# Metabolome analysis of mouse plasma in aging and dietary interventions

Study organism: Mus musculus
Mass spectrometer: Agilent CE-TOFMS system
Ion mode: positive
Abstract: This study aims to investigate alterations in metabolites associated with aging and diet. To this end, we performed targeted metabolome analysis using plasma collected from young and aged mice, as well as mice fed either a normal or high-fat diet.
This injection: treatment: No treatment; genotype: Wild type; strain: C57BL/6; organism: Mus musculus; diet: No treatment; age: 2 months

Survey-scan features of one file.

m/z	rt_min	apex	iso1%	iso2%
153.030	50.90	6.4e3	-	-
135.002	50.91	5.5e3	-	-
116.996	50.91	5.5e3	-	-
385.291	50.91	2.8e3	-	-
84.962	50.91	2.7e3	-	-
425.221	50.92	6.7e3	-	-
151.088	50.92	4.2e3	-	-
425.213	50.95	6.6e3	-	-
93.050	50.95	5.3e3	-	-
67.002	50.95	3.3e3	-	-
66.837	50.96	3.7e3	-	-
134.997	50.98	4.7e3	-	-
68.015	51.01	4.5e3	-	-
66.399	51.02	6.2e3	-	-
93.050	51.02	4.9e3	-	-
457.353	51.02	3.0e3	-	-
66.512	51.03	5.3e3	-	-
66.983	51.03	3.2e3	-	-
64.020	51.03	3.1e3	-	-
65.996	51.05	9.1e3	-	-
151.095	51.05	3.9e3	-	-
107.072	51.05	3.7e3	-	-
151.088	51.07	4.4e3	-	-
182.033	51.07	3.3e3	-	-
66.568	51.08	4.8e3	-	-
162.990	51.11	4.1e3	-	-
107.073	51.13	3.6e3	-	-
425.213	51.15	7.4e3	-	-
67.026	51.15	3.4e3	-	-
65.939	51.17	9.6e3	-	-
64.019	51.17	3.0e3	-	-
125.039	51.17	2.9e3	-	-
68.072	51.17	2.8e3	-	-
66.029	51.18	9.0e3	-	-
425.220	51.18	7.2e3	-	-
66.898	51.18	3.6e3	-	-
66.653	51.19	4.4e3	-	-
297.239	51.19	2.9e3	29	-
66.681	51.20	4.5e3	-	-
55.037	51.21	1.1e4	-	-
